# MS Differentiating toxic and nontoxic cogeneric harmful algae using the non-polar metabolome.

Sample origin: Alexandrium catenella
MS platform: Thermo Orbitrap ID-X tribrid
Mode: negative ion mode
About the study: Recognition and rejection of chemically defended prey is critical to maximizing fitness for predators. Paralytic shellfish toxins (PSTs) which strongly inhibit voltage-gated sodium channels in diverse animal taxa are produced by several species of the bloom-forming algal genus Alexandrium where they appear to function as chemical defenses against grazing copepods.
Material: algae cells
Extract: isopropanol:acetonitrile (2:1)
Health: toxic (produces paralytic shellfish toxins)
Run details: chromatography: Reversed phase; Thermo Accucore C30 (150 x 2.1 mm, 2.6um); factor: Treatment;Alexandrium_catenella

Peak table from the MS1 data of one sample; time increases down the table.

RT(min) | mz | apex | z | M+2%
0.82 | 375.121 | 1.6e5 | - | -
0.82 | 227.060 | 1.5e5 | - | -
0.82 | 415.138 | 1.4e5 | - | -
0.82 | 483.180 | 1.3e5 | - | -
0.82 | 335.127 | 1.3e5 | - | -
0.82 | 343.116 | 1.2e5 | - | -
0.82 | 220.098 | 1.2e5 | - | -
0.82 | 246.114 | 1.2e5 | - | -
0.82 | 409.127 | 1.2e5 | - | -
0.82 | 381.113 | 1.2e5 | - | -
0.82 | 279.124 | 1.1e5 | - | -
0.82 | 365.137 | 1.1e5 | - | -
0.82 | 361.165 | 1.1e5 | - | -
0.82 | 483.136 | 1.1e5 | - | -
0.82 | 425.159 | 1.0e5 | - | -
0.82 | 433.164 | 1.0e5 | - | -
0.82 | 375.158 | 9.5e4 | - | -
0.82 | 283.119 | 9.4e4 | - | -
0.82 | 391.116 | 9.2e4 | - | -
0.82 | 303.101 | 9.1e4 | - | -
0.82 | 463.211 | 9.0e4 | - | -
0.82 | 457.164 | 8.8e4 | - | -
0.82 | 409.164 | 8.6e4 | - | -
0.82 | 241.108 | 8.4e4 | - | -
0.82 | 457.133 | 8.3e4 | - | -
0.82 | 467.160 | 8.2e4 | - | -
0.83 | 338.125 | 3.6e5 | - | -
0.83 | 307.096 | 1.8e5 | - | -
0.83 | 387.122 | 1.4e5 | - | -
0.83 | 343.131 | 1.4e5 | - | -
0.83 | 387.158 | 1.3e5 | - | -
0.83 | 349.106 | 1.3e5 | - | -
0.83 | 375.181 | 1.2e5 | - | -
0.83 | 407.112 | 1.2e5 | - | -
0.83 | 403.117 | 1.2e5 | - | -
0.83 | 173.435 | 1.2e5 | - | -
0.83 | 507.157 | 1.1e5 | - | -
0.83 | 221.889 | 1.1e5 | - | -
0.83 | 731.321 | 1.1e5 | - | -
0.83 | 517.186 | 1.1e5 | - | -
0.83 | 351.121 | 1.1e5 | - | -
0.83 | 355.140 | 9.8e4 | - | -
0.83 | 260.916 | 9.4e4 | - | -
0.83 | 484.144 | 9.2e4 | - | -
0.83 | 208.062 | 9.1e4 | - | -
0.83 | 435.143 | 9.0e4 | - | -
0.83 | 239.093 | 8.8e4 | - | -
0.83 | 292.119 | 8.7e4 | - | -
0.83 | 441.169 | 8.6e4 | - | -
0.83 | 485.196 | 8.6e4 | - | -
0.83 | 337.129 | 8.6e4 | - | -
0.83 | 373.124 | 8.3e4 | - | -
0.83 | 779.305 | 7.9e4 | - | -
0.84 | 445.162 | 3.0e5 | 1 | -
0.84 | 165.022 | 2.5e5 | - | -
0.84 | 385.152 | 2.4e5 | - | -
0.84 | 352.140 | 2.1e5 | - | -
0.84 | 431.158 | 1.7e5 | - | -
0.84 | 481.139 | 1.6e5 | - | -
0.84 | 407.148 | 1.3e5 | - | -
0.84 | 501.190 | 1.2e5 | - | -
0.84 | 393.169 | 1.2e5 | - | -
0.84 | 757.344 | 1.0e5 | - | -
0.84 | 535.152 | 9.7e4 | - | -
0.84 | 353.137 | 9.7e4 | - | -
0.84 | 347.126 | 9.7e4 | - | -
0.84 | 407.103 | 9.4e4 | - | -
0.84 | 407.184 | 9.2e4 | - | -
0.84 | 361.106 | 9.1e4 | - | -
0.84 | 405.169 | 9.0e4 | - | -
0.84 | 477.190 | 8.7e4 | - | -
0.84 | 747.315 | 8.6e4 | - | -
0.84 | 401.137 | 8.4e4 | - | -
0.84 | 227.093 | 8.4e4 | - | -
0.84 | 487.175 | 8.3e4 | - | -
0.84 | 213.113 | 7.9e4 | - | -
0.84 | 379.153 | 7.9e4 | - | -
0.84 | 377.174 | 7.7e4 | - | -
0.85 | 405.132 | 4.4e5 | 1 | -
0.85 | 359.150 | 3.5e5 | 1 | -
0.85 | 209.834 | 2.6e5 | - | -
0.85 | 311.150 | 1.9e5 | - | -
0.85 | 419.148 | 1.9e5 | - | -
0.85 | 253.109 | 1.6e5 | - | -
0.85 | 381.132 | 1.6e5 | - | -
0.85 | 393.132 | 1.5e5 | - | -
0.85 | 403.153 | 1.5e5 | - | -
0.85 | 255.124 | 1.4e5 | - | -
0.85 | 239.761 | 1.3e5 | - | -
0.85 | 229.091 | 1.3e5 | - | -
0.85 | 579.221 | 1.2e5 | - | -
0.85 | 425.174 | 1.2e5 | - | -
0.85 | 471.180 | 1.2e5 | - | -
0.85 | 417.150 | 1.1e5 | - | -
0.85 | 363.145 | 1.1e5 | - | -
0.85 | 385.142 | 1.1e5 | - | -
0.85 | 299.150 | 1.1e5 | - | -
0.85 | 187.097 | 1.0e5 | - | -
0.85 | 463.175 | 9.8e4 | - | -
0.85 | 238.072 | 9.8e4 | - | -
0.85 | 203.799 | 9.8e4 | - | -
0.85 | 223.098 | 9.6e4 | - | -
0.85 | 356.135 | 9.6e4 | - | -
0.85 | 339.145 | 9.5e4 | - | -
0.85 | 395.171 | 9.5e4 | - | -
0.85 | 241.758 | 9.3e4 | - | -
0.85 | 292.083 | 9.0e4 | - | -
0.85 | 481.185 | 8.3e4 | - | -
0.85 | 174.828 | 8.2e4 | - | -
0.86 | 293.140 | 1.4e5 | - | -
0.86 | 337.166 | 1.4e5 | - | -
0.86 | 187.083 | 1.3e5 | - | -
0.86 | 333.111 | 1.1e5 | - | -
0.86 | 459.180 | 8.9e4 | - | -
0.86 | 509.154 | 8.5e4 | - | -
0.86 | 367.140 | 8.0e4 | - | -
0.86 | 301.085 | 7.9e4 | - | -
0.87 | 509.165 | 2.9e5 | - | -
0.87 | 331.095 | 1.4e5 | - | -
0.87 | 379.176 | 1.3e5 | - | -
0.87 | 173.436 | 1.2e5 | - | -
0.87 | 421.164 | 1.2e5 | - | -
0.87 | 466.194 | 1.1e5 | - | -
0.87 | 377.137 | 9.8e4 | - | -
0.87 | 219.892 | 9.4e4 | - | -
0.87 | 365.160 | 9.1e4 | - | -
0.87 | 399.122 | 8.4e4 | - | -
0.87 | 377.160 | 8.2e4 | - | -
0.87 | 251.129 | 8.2e4 | - | -
0.87 | 1792.537 | 7.9e4 | - | -
0.87 | 359.126 | 7.8e4 | - | -
0.87 | 165.894 | 7.8e4 | - | -
0.87 | 693.328 | 7.8e4 | - | -
0.88 | 255.823 | 3.2e5 | - | -
0.88 | 415.153 | 2.9e5 | 1 | -
0.88 | 483.149 | 2.7e5 | - | -
0.88 | 265.109 | 1.9e5 | - | -
0.88 | 319.155 | 1.9e5 | 1 | -
0.88 | 319.095 | 1.8e5 | - | -
0.88 | 493.186 | 1.7e5 | - | -
0.88 | 343.139 | 1.7e5 | - | -
0.88 | 353.160 | 1.6e5 | - | -
0.88 | 407.130 | 1.5e5 | - | -
0.88 | 273.125 | 1.4e5 | - | -
0.88 | 335.150 | 1.3e5 | - | -
0.88 | 162.842 | 1.3e5 | - | -
0.88 | 243.124 | 1.2e5 | - | -
0.88 | 267.124 | 1.1e5 | - | -
0.88 | 259.817 | 1.1e5 | - | -
0.88 | 243.756 | 1.1e5 | - | -
0.88 | 169.087 | 1.1e5 | - | -
0.88 | 381.155 | 1.0e5 | - | -
0.88 | 313.129 | 9.7e4 | - | -
0.88 | 291.124 | 9.6e4 | - | -
0.88 | 347.150 | 9.1e4 | - | -
0.88 | 237.114 | 8.8e4 | - | -
0.88 | 367.176 | 8.4e4 | - | -
0.88 | 271.109 | 8.2e4 | - | -
0.88 | 439.198 | 8.0e4 | - | -
0.89 | 257.820 | 3.7e5 | - | -
0.89 | 431.148 | 3.6e5 | 1 | 32
0.89 | 467.154 | 2.8e5 | - | -
0.89 | 195.103 | 1.6e5 | - | -
0.89 | 263.129 | 1.4e5 | - | -
0.89 | 259.119 | 1.3e5 | - | -
0.89 | 162.056 | 1.2e5 | - | -
0.89 | 439.174 | 1.2e5 | - | -
0.89 | 357.155 | 1.1e5 | - | -
0.89 | 543.207 | 1.1e5 | - | -
0.89 | 429.169 | 1.0e5 | - | -
0.89 | 287.114 | 9.8e4 | - | -
0.89 | 371.171 | 9.7e4 | - | -
0.89 | 221.119 | 9.6e4 | - | -
0.89 | 369.156 | 9.3e4 | - | -
0.89 | 773.339 | 8.8e4 | - | -
0.89 | 447.180 | 8.7e4 | - | -
0.89 | 275.129 | 8.6e4 | - | -
0.89 | 355.131 | 8.4e4 | - | -
0.89 | 271.119 | 8.2e4 | - | -
0.89 | 571.200 | 7.7e4 | - | -
0.89 | 465.190 | 4.8e5 | - | -
0.89 | 385.166 | 4.7e5 | 1 | -
0.89 | 167.834 | 2.6e5 | - | -
0.89 | 242.177 | 2.6e5 | - | -
0.89 | 725.354 | 2.3e5 | 1 | -
0.89 | 163.897 | 2.0e5 | - | -
0.89 | 209.085 | 1.9e5 | - | -
0.89 | 467.187 | 1.7e5 | - | -
0.89 | 219.846 | 1.4e5 | - | -
0.89 | 677.333 | 1.3e5 | 1 | -
0.89 | 434.159 | 1.1e5 | - | -
0.89 | 301.119 | 1.0e5 | - | -
0.89 | 287.104 | 9.2e4 | - | -
0.89 | 323.150 | 9.2e4 | - | -
0.89 | 311.114 | 8.5e4 | - | -
0.89 | 563.130 | 8.2e4 | - | -
0.89 | 705.328 | 8.0e4 | - | -
0.90 | 431.172 | 2.0e5 | - | -
0.90 | 288.937 | 1.8e5 | - | -
0.90 | 246.960 | 1.3e5 | - | -
0.90 | 348.110 | 1.1e5 | - | -
0.90 | 386.102 | 1.1e5 | - | -
0.90 | 221.843 | 1.0e5 | - | -
0.90 | 249.114 | 9.7e4 | - | -
0.91 | 661.338 | 4.4e5 | 1 | -
0.91 | 170.833 | 3.3e5 | - | -
0.91 | 1067.702 | 2.7e5 | 1 | -
0.91 | 172.830 | 1.7e5 | - | -
0.91 | 741.349 | 1.7e5 | 1 | -
0.91 | 331.122 | 1.6e5 | - | -
0.91 | 398.182 | 1.4e5 | - | -
0.91 | 755.328 | 1.3e5 | - | -
0.91 | 174.829 | 9.4e4 | - | -
0.91 | 465.214 | 7.7e4 | - | -
0.92 | 399.166 | 4.0e5 | 1 | -
0.92 | 709.359 | 3.7e5 | 1 | 12
0.92 | 168.836 | 2.4e5 | - | -
0.92 | 723.339 | 2.1e5 | 1 | -
0.92 | 529.139 | 1.8e5 | - | -
0.92 | 425.182 | 1.4e5 | 1 | -
0.92 | 555.153 | 1.3e5 | - | -
0.92 | 156.981 | 1.2e5 | - | -
0.92 | 172.832 | 1.0e5 | - | -
0.92 | 697.315 | 9.3e4 | 1 | -
0.92 | 307.122 | 8.6e4 | - | -
0.92 | 1103.679 | 8.5e4 | - | -
0.92 | 513.144 | 8.4e4 | - | -
0.92 | 415.176 | 8.4e4 | - | -
0.92 | 493.170 | 8.1e4 | - | -
0.92 | 253.145 | 7.8e4 | - | -
0.92 | 484.152 | 7.8e4 | - | -
0.93 | 159.975 | 2.6e5 | - | -
0.93 | 415.161 | 1.6e5 | - | -
0.93 | 475.219 | 1.4e5 | - | -
0.93 | 441.177 | 1.4e5 | - | -
0.93 | 589.195 | 1.1e5 | - | -
0.93 | 311.104 | 1.1e5 | - | -
0.94 | 707.344 | 3.4e5 | 1 | -
0.94 | 450.154 | 2.4e5 | - | -
0.94 | 269.122 | 2.3e5 | - | -
0.94 | 739.334 | 1.0e5 | - | -
0.94 | 271.146 | 8.4e4 | - | -
0.94 | 976.492 | 8.1e4 | - | -
0.94 | 297.138 | 7.7e4 | - | -
0.95 | 221.082 | 3.9e5 | 1 | -
0.95 | 464.119 | 2.2e5 | 1 | -
0.95 | 587.270 | 1.7e5 | 1 | -
0.95 | 571.276 | 1.5e5 | - | -
0.96 | 510.110 | 3.7e5 | - | -
0.96 | 173.926 | 2.3e5 | - | -
0.96 | 327.145 | 1.7e5 | - | -
0.96 | 501.196 | 1.5e5 | 1 | -
0.96 | 547.187 | 9.2e4 | - | -
0.97 | 373.150 | 2.7e5 | - | -
0.97 | 975.488 | 1.1e5 | - | -
0.97 | 249.153 | 1.1e5 | - | -
0.98 | 235.134 | 1.3e5 | - | -
0.98 | 1017.507 | 9.5e4 | 1 | -
0.99 | 174.956 | 3.6e5 | - | -
0.99 | 717.169 | 2.2e5 | 1 | -
0.99 | 315.137 | 1.0e5 | - | -
0.99 | 468.971 | 9.8e4 | - | -
0.99 | 657.148 | 7.8e4 | - | -
1.00 | 1596.041 | 3.3e5 | 1 | 51
1.00 | 632.365 | 1.7e5 | 1 | -
1.01 | 418.974 | 2.4e5 | - | -
1.01 | 282.135 | 1.0e5 | - | -
1.01 | 194.989 | 8.1e4 | - | -
1.02 | 1067.702 | 4.0e5 | 1 | 29
1.02 | 1079.747 | 1.3e5 | 1 | -
1.02 | 1103.679 | 1.1e5 | 1 | 55
1.02 | 374.245 | 1.0e5 | - | -
1.02 | 1273.790 | 8.9e4 | 1 | -
1.03 | 297.125 | 1.9e5 | 1 | -
1.03 | 622.359 | 1.5e5 | - | -
1.03 | 182.987 | 1.3e5 | - | -
1.03 | 701.174 | 8.4e4 | - | -
1.03 | 333.171 | 8.0e4 | - | -
1.04 | 420.251 | 1.9e5 | - | -
1.04 | 257.155 | 8.0e4 | - | -
1.04 | 309.171 | 8.0e4 | - | -
1.06 | 488.239 | 1.3e5 | - | -
1.08 | 373.202 | 8.8e4 | - | -
1.09 | 535.232 | 1.7e5 | - | -
1.09 | 638.354 | 1.4e5 | 1 | -
1.09 | 236.106 | 8.5e4 | - | -
1.10 | 351.181 | 9.0e4 | - | -
1.11 | 988.527 | 9.3e4 | - | -
1.12 | 421.155 | 3.2e5 | 1 | -
1.12 | 512.961 | 3.2e5 | - | -
1.12 | 407.169 | 1.4e5 | - | -
1.12 | 387.286 | 1.3e5 | - | -
1.14 | 468.971 | 1.1e5 | - | -
1.15 | 309.153 | 2.1e5 | - | -
1.15 | 629.153 | 1.3e5 | - | -
1.15 | 239.129 | 1.2e5 | - | -
1.15 | 267.114 | 1.0e5 | 1 | -
1.15 | 785.309 | 9.1e4 | - | -
1.16 | 269.130 | 4.2e5 | 1 | -
1.16 | 709.302 | 1.4e5 | - | -
1.16 | 423.152 | 1.1e5 | - | -
1.16 | 441.192 | 9.2e4 | 1 | -
1.16 | 194.082 | 9.1e4 | - | -
1.17 | 283.138 | 9.0e4 | - | -
1.17 | 661.396 | 8.6e4 | - | -
1.17 | 1115.715 | 7.9e4 | - | -
1.18 | 555.169 | 7.9e4 | - | -
1.19 | 1098.717 | 2.0e5 | 1 | 28
1.19 | 480.831 | 1.6e5 | - | -
1.19 | 1051.707 | 1.6e5 | 1 | -
1.19 | 545.163 | 1.5e5 | 1 | -
1.20 | 478.833 | 1.6e5 | - | -
1.22 | 1097.713 | 3.1e5 | - | -
1.22 | 263.166 | 1.2e5 | - | -
1.23 | 313.239 | 1.2e5 | - | -
1.23 | 379.195 | 1.1e5 | - | -
1.23 | 193.927 | 8.2e4 | - | -
1.24 | 707.305 | 4.2e5 | 1 | -
1.24 | 785.321 | 3.4e5 | 1 | -
1.24 | 671.328 | 2.2e5 | 1 | -
1.24 | 831.312 | 1.5e5 | - | -
1.24 | 249.150 | 1.4e5 | - | -
1.24 | 303.160 | 7.7e4 | - | -
1.25 | 723.375 | 1.4e5 | 1 | -
1.25 | 821.321 | 1.3e5 | - | -
1.25 | 837.352 | 8.8e4 | - | -
1.26 | 1114.712 | 4.8e5 | - | -
1.26 | 552.319 | 4.5e5 | 1 | -
1.26 | 1391.686 | 1.0e5 | 1 | -
1.26 | 267.144 | 8.7e4 | - | -
1.26 | 969.489 | 8.5e4 | - | -
1.27 | 1116.709 | 1.5e5 | 1 | -
1.27 | 477.175 | 9.0e4 | - | -
1.27 | 299.159 | 9.9e4 | - | -
1.27 | 174.829 | 9.3e4 | - | -
1.27 | 787.325 | 8.0e4 | 1 | -
1.28 | 674.347 | 9.8e4 | - | -
1.30 | 208.098 | 4.3e5 | 1 | -
1.30 | 759.216 | 3.4e5 | 1 | 17
1.30 | 834.330 | 1.1e5 | 1 | -
1.30 | 551.255 | 9.4e4 | - | -
1.31 | 673.344 | 2.7e5 | 1 | -
1.31 | 518.968 | 1.2e5 | - | -
1.31 | 849.308 | 9.2e4 | - | -
1.32 | 709.321 | 4.5e5 | 1 | 38
1.32 | 971.505 | 2.1e5 | 1 | -
1.32 | 504.319 | 9.5e4 | - | -
1.33 | 787.337 | 4.2e5 | 1 | 10
1.33 | 833.327 | 2.4e5 | - | -
1.34 | 293.140 | 1.5e5 | - | -
1.34 | 1393.701 | 9.6e4 | 1 | -
1.35 | 200.859 | 1.8e5 | - | -
1.35 | 239.068 | 1.4e5 | - | -
1.35 | 775.431 | 1.4e5 | 1 | -
1.35 | 1229.633 | 1.2e5 | 1 | -
1.35 | 554.333 | 1.2e5 | 1 | -
1.35 | 367.191 | 1.0e5 | - | -
1.35 | 173.436 | 9.8e4 | - | -
1.36 | 811.350 | 8.4e4 | 1 | -
1.36 | 939.511 | 8.3e4 | 1 | -
1.37 | 573.274 | 1.6e5 | - | -
1.37 | 373.202 | 1.1e5 | - | -
1.37 | 610.286 | 8.6e4 | - | -
1.37 | 658.204 | 8.3e4 | - | -
1.37 | 668.267 | 7.9e4 | - | -
1.38 | 623.256 | 1.4e5 | - | -
1.38 | 204.989 | 1.4e5 | - | -
1.38 | 493.227 | 1.2e5 | - | -
1.38 | 528.258 | 9.9e4 | - | -
1.38 | 462.838 | 7.8e4 | - | -
1.39 | 253.093 | 9.2e4 | - | -
1.40 | 527.254 | 3.9e5 | - | -
1.40 | 548.254 | 2.0e5 | - | -
1.40 | 652.297 | 1.1e5 | - | -
1.41 | 413.182 | 8.9e4 | - | -
1.41 | 624.259 | 8.0e4 | - | -
1.42 | 667.264 | 1.5e5 | - | -
1.42 | 1055.535 | 1.3e5 | 1 | -
1.42 | 691.256 | 8.9e4 | - | -
1.42 | 325.238 | 8.5e4 | - | -
1.42 | 407.153 | 8.5e4 | - | -
1.42 | 657.206 | 8.3e4 | - | -
1.42 | 705.272 | 7.9e4 | - | -
1.43 | 747.371 | 2.9e5 | - | -
1.43 | 1016.617 | 2.6e5 | 1 | -
1.43 | 1019.559 | 1.3e5 | 1 | -
1.43 | 685.239 | 1.0e5 | - | -
1.43 | 508.341 | 1.0e5 | - | -
1.43 | 273.187 | 1.0e5 | - | -
1.43 | 535.273 | 8.9e4 | - | -
1.44 | 1051.707 | 3.7e5 | 1 | -
1.44 | 819.457 | 1.4e5 | 1 | -
1.44 | 627.211 | 1.2e5 | - | -
1.45 | 547.260 | 1.0e5 | - | -
1.46 | 645.343 | 2.8e5 | 1 | -
1.46 | 696.231 | 9.9e4 | - | -
1.46 | 635.214 | 9.8e4 | - | -
1.46 | 279.164 | 9.1e4 | - | -
1.46 | 735.336 | 8.2e4 | 1 | -
1.47 | 558.327 | 1.2e5 | 1 | -
